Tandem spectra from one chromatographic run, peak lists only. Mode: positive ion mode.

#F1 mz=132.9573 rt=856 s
86.0793[13%]
86.0943[88%]
90.9006[5%]
100.0089[12%]
100.9427[8%]
121.0239[16%]
122.0276[13%]
126.9997[13%]
132.9557[100%]

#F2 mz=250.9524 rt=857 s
100.9372[15%]
123.0112[9%]
133.9635[11%]
142.9563[16%]
148.9682[13%]
150.9344[11%]
165.9675[10%]
166.9298[11%]
167.9147[10%]
168.9247[23%]
171.9718[16%]
177.9153[13%]
185.9271[10%]
192.0271[10%]
194.9748[11%]
203.9404[10%]
205.0134[13%]
208.9814[22%]
209.0221[11%]
209.9220[29%]
218.7952[10%]
225.9584[12%]
227.9382[100%]
228.9930[13%]
229.9396[11%]
232.9234[15%]
233.9756[19%]
245.9480[35%]

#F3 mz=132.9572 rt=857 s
79.0165[9%]
86.0953[84%]
90.8991[8%]
90.9432[8%]
100.0091[14%]
100.9405[17%]
113.9606[15%]
117.9379[7%]
121.9601[7%]
132.9564[100%]

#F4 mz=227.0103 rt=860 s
98.9731[37%]
102.9557[15%]
113.9601[16%]
116.9628[10%]
117.9836[17%]
125.9608[12%]
125.9861[36%]
131.9686[9%]
139.9987[100%]
143.9591[11%]
144.9800[10%]
144.9944[17%]
151.9842[11%]
152.9599[12%]
158.0132[92%]
160.9079[8%]
160.9709[11%]
162.9987[17%]
167.9766[12%]
180.9167[9%]
181.0251[17%]
184.9898[8%]
185.9205[9%]
185.9850[39%]
186.0360[16%]
204.0130[21%]
208.9785[9%]
210.9928[10%]

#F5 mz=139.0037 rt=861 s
79.0178[6%]
84.9375[6%]
98.9736[100%]
99.9453[12%]
108.9642[11%]
111.9667[4%]
116.9815[24%]
117.9841[6%]
120.9936[6%]
125.9548[5%]
126.9682[12%]
127.0323[7%]
128.9419[9%]
134.9933[10%]
135.9719[8%]
139.0020[25%]

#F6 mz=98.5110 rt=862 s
77.9969[25%]
87.0049[100%]
96.0062[38%]
96.9977[28%]

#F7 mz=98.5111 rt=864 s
87.0051[39%]
98.5112[100%]

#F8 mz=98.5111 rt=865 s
87.0039[95%]
88.5082[35%]
98.5091[100%]

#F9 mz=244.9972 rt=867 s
102.9663[11%]
107.0623[11%]
113.9634[12%]
116.9255[14%]
129.0715[14%]
132.9586[21%]
150.9684[23%]
156.9794[44%]
157.9657[33%]
158.0081[22%]
158.9714[29%]
158.9938[10%]
163.0153[32%]
174.9753[21%]
175.9778[60%]
176.9864[46%]
189.1382[14%]
194.9836[11%]
195.0168[16%]
202.9902[11%]
203.0074[13%]
203.9721[28%]
204.9782[49%]
217.9890[11%]
221.9805[100%]
222.9534[14%]
223.0427[15%]
234.9945[16%]

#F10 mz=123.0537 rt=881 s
78.0333[3%]
80.0485[3%]
82.0266[2%]
90.9462[2%]
99.9335[2%]
105.0681[4%]
123.0530[100%]

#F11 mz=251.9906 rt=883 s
112.9586[19%]
131.0008[17%]
135.9596[14%]
162.9625[11%]
167.9159[19%]
167.9612[12%]
168.9225[28%]
170.9152[14%]
171.9633[12%]
178.9231[21%]
185.9290[17%]
186.9375[23%]
191.0155[18%]
192.9411[16%]
196.9630[14%]
202.9864[10%]
203.9310[29%]
207.9861[12%]
208.0108[9%]
209.0339[9%]
209.9282[16%]
210.9278[10%]
224.0546[11%]
227.9361[100%]
228.9837[9%]
232.9385[13%]
245.9456[21%]
246.9266[11%]

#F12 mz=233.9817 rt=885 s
113.9631[9%]
115.0390[8%]
116.9671[9%]
132.9553[11%]
142.9554[19%]
150.9665[8%]
160.9048[8%]
162.9721[16%]
163.0171[8%]
164.9783[9%]
173.0205[9%]
173.9616[32%]
174.9566[7%]
175.0266[15%]
185.9575[10%]
187.9793[16%]
189.0307[13%]
191.9709[100%]
192.9594[18%]
192.9991[8%]
193.9521[9%]
193.9949[9%]
195.0151[8%]
201.9826[12%]
207.0153[15%]
209.9827[26%]
210.9379[9%]
220.9602[9%]

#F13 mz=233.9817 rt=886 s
114.9462[8%]
131.9751[6%]
132.9577[34%]
142.9497[14%]
148.9764[10%]
149.9633[9%]
150.9712[7%]
163.0162[8%]
163.9734[9%]
168.8648[11%]
168.9398[9%]
173.9642[31%]
174.9548[11%]
174.9892[10%]
177.9832[9%]
189.9657[8%]
191.0508[7%]
191.9711[100%]
192.9701[8%]
193.0206[6%]
193.9989[6%]
207.0184[9%]
209.9775[29%]
211.9237[9%]
211.9856[9%]
212.8612[7%]
215.9754[9%]
226.9590[7%]

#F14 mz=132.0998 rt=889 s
85.0469[7%]
86.0958[52%]
88.0126[9%]
113.9622[5%]
118.0331[6%]
118.9078[7%]
132.1006[100%]

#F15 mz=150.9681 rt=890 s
89.0574[10%]
90.9017[11%]
92.0113[19%]
110.0131[10%]
110.9726[45%]
113.9635[8%]
119.0186[17%]
125.0560[9%]
128.0219[63%]
128.9817[42%]
131.9262[4%]
131.9641[9%]
132.9582[100%]
133.0293[9%]
134.9423[11%]
134.9775[8%]
136.9936[10%]
140.9500[18%]
141.0083[7%]
141.0287[9%]
142.9512[18%]
146.9952[25%]
150.9659[50%]

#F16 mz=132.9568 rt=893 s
86.0949[100%]
87.0982[14%]
100.0111[27%]
114.9473[8%]
132.9559[64%]

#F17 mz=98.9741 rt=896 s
82.9956[8%]
87.0023[9%]
98.9744[100%]

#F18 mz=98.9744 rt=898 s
78.9861[7%]
80.9732[4%]
87.0030[6%]
88.0016[6%]
94.9887[6%]
96.0072[4%]
97.0131[17%]
98.9740[100%]

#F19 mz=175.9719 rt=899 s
82.9820[11%]
84.9579[14%]
88.9498[7%]
90.9460[12%]
98.9752[36%]
100.9433[35%]
111.9821[29%]
115.9586[12%]
116.0676[7%]
116.9854[34%]
121.0072[7%]
126.9644[13%]
128.9904[9%]
132.9572[84%]
134.9985[9%]
138.9635[8%]
142.9536[45%]
143.0282[7%]
143.9519[8%]
147.0067[9%]
150.9666[47%]
151.9670[9%]
153.0061[7%]
155.9730[100%]
157.0748[8%]
157.9649[7%]
165.0023[13%]
173.9855[60%]

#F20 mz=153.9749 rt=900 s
88.9684[3%]
90.9470[8%]
98.9483[3%]
100.9413[5%]
111.9843[12%]
129.9950[6%]
130.9583[7%]
132.9566[100%]
141.9598[5%]
142.9522[48%]
148.9725[5%]
149.9711[4%]
150.9675[34%]

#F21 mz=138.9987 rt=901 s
78.9816[7%]
96.9921[5%]
98.9744[100%]
99.9784[5%]
104.0305[6%]
108.0681[6%]
116.9837[21%]
120.9929[14%]
124.9777[4%]
134.9940[13%]
137.0851[4%]
139.0016[4%]

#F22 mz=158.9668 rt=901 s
93.9548[7%]
97.9688[7%]
98.9740[100%]
101.9425[4%]
113.9633[10%]
115.9673[6%]
116.9726[23%]
116.9831[25%]
118.9434[6%]
118.9649[13%]
126.9688[7%]
128.9647[5%]
131.0843[5%]
132.9582[21%]
133.9578[11%]
134.9426[5%]
134.9545[5%]
134.9948[18%]
139.9988[8%]
141.9564[6%]
142.9522[13%]
142.9861[7%]
143.9544[8%]
146.9603[6%]
150.9748[8%]
151.9678[9%]
152.9781[5%]
156.9763[5%]

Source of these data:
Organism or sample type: Mus musculus
Mass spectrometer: Bruker impact HD (Q-TOF)
Sample: time: embryonic day 15.5
Title: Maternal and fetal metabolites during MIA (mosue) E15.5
